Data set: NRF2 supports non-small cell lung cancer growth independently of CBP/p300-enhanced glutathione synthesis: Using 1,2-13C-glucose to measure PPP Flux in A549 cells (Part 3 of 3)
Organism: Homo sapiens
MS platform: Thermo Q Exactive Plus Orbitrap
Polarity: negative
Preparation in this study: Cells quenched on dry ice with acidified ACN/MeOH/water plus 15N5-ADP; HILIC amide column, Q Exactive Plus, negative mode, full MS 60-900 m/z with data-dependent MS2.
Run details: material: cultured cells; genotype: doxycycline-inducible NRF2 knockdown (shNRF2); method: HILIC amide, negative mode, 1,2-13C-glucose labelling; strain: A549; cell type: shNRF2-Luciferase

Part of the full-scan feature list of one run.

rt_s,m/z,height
128,373.234,7.7e5
128,168.102,6.5e5
128,138.889,3.3e5
128,142.123,1.4e6
128,268.117,4.8e5
128,244.072,4.5e5
128,178.017,3.1e5
128,115.014,3.1e5
128,171.831,9.5e5
128,201.026,4.1e5
129,346.872,3.2e6
129,350.867,5.5e5
129,286.039,4.7e5
129,225.090,1.6e6
129,127.896,6.1e5
129,134.896,6.1e5
129,173.828,3.2e5
129,123.901,3.8e6
129,249.970,6.0e5
130,167.836,1.7e6
130,355.838,7.1e5
130,357.835,6.9e5
130,61.017,3.7e6
130,348.870,2.4e6
130,114.935,1.1e6
130,178.050,6.9e5
130,125.899,1.2e6
131,158.938,1.9e6
131,116.927,1.9e6
131,61.987,1.7e6
131,248.846,3.7e5
131,61.017,3.0e6
132,178.839,4.7e5
132,249.103,3.1e5
132,258.135,1.7e6
133,136.862,1.6e6
133,188.092,3.4e5
133,61.017,3.3e6
133,699.492,7.3e5
134,329.208,3.3e5
134,384.251,1.9e6
134,216.124,6.3e5
135,96.975,9.9e5
135,248.984,5.8e5
135,168.024,6.1e5
136,166.017,1.6e6
136,247.031,6.0e5
136,266.998,3.3e5
136,96.921,1.5e6
136,79.956,5.8e5
137,135.894,2.1e6
137,279.039,1.1e6
137,278.938,5.8e5
137,249.100,4.1e5
137,281.036,3.3e5
137,277.942,3.2e5
137,242.961,4.9e5
137,332.059,3.1e5
137,514.350,2.8e6
137,135.894,2.0e6
137,258.135,1.8e6
137,215.128,6.9e5
138,250.072,9.4e5
138,134.046,9.1e5
138,213.017,5.0e5
138,248.844,3.6e5
138,245.034,1.9e6
138,180.840,6.5e5
138,550.327,5.4e5
138,280.042,4.6e5
138,176.961,3.9e5
138,148.027,1.3e6
138,207.029,7.6e5
138,252.069,3.3e5
138,248.962,5.9e5
138,84.950,3.5e5
139,259.095,3.4e5
139,101.023,3.1e5
139,276.978,2.0e6
139,174.963,1.2e6
139,439.212,9.8e5
139,275.036,6.7e5
139,168.066,5.2e5
139,302.066,4.3e5
139,209.934,3.8e5
139,173.967,3.6e5
139,361.190,3.2e5
139,135.894,2.2e6
139,325.213,2.0e6
139,178.843,8.6e5
139,165.018,4.6e5
139,277.978,4.2e5
140,112.050,2.5e6
140,176.843,1.1e6
140,275.982,6.2e5
140,79.956,4.6e5
140,303.013,1.2e6
140,95.951,8.5e5
140,515.353,8.0e5
140,111.080,4.7e5
140,150.024,5.1e5
140,278.975,8.6e5
140,137.986,7.9e5
140,398.104,4.3e5
141,61.017,3.5e6
141,301.052,4.1e5
141,187.060,4.0e5
141,210.931,1.2e6
141,208.934,2.9e6
141,158.020,2.1e6
141,115.014,1.0e6
141,96.959,3.3e5
142,302.928,4.8e5
143,135.894,2.0e6
143,711.492,3.1e5
143,192.060,6.6e5
143,300.968,5.4e5
143,190.054,3.4e6
143,312.909,1.6e6
143,281.055,7.2e5
144,254.938,1.2e6
144,251.945,7.9e5
144,356.915,4.5e5
144,222.990,5.2e5
144,248.987,5.7e5
144,228.124,3.6e5
144,434.893,3.4e5
145,191.057,3.6e5
145,330.919,3.0e6
145,257.939,1.8e6
145,471.943,4.3e5
145,248.845,4.0e5
145,236.928,3.7e5
145,275.935,3.5e5
146,197.957,1.8e6
146,61.017,3.0e6
146,162.041,8.7e5
147,252.941,2.9e6
147,135.894,1.9e6
147,332.916,1.3e6
147,276.932,1.1e6
147,199.953,8.1e5
147,176.038,6.4e5
147,380.906,5.1e5
147,311.912,4.3e5
147,234.931,8.4e5
147,257.925,7.2e5
147,331.919,8.0e5
147,253.942,5.9e5
147,247.050,5.2e5
147,259.921,5.1e5
147,313.909,4.1e5
147,329.923,8.8e5
148,123.901,1.8e6
148,260.918,3.0e5
149,200.950,5.0e5
149,61.017,2.3e6
149,123.901,1.6e6
149,314.905,7.2e5
149,336.899,3.8e5
150,125.899,5.8e5
151,258.921,2.6e6
151,216.964,3.0e5
151,123.901,1.5e6
152,210.071,5.1e5
152,208.074,1.6e6
152,114.030,1.5e6
152,173.045,5.3e5
153,61.017,2.2e6
153,249.098,3.1e5
153,60.016,4.9e6
153,259.936,6.4e5
154,108.901,1.0e6
154,110.898,7.2e5
154,114.030,2.5e6
154,170.083,3.9e5
154,193.013,1.2e6
154,195.810,3.8e5
155,195.010,4.2e5
155,114.030,2.9e6
155,134.896,4.7e5
155,97.003,1.8e6
155,158.033,3.5e5
156,125.899,5.8e5
156,226.028,3.2e5
156,135.894,2.0e6
156,303.002,5.2e5
156,206.017,4.2e5
156,328.998,4.4e5
157,60.016,4.7e6
157,227.021,3.0e5
157,114.030,2.6e6
157,61.017,2.0e6
157,123.901,1.4e6
157,158.039,1.1e6
157,147.046,6.0e5
157,226.023,3.8e5
157,135.894,1.9e6
157,207.013,1.4e6
157,163.006,9.7e5
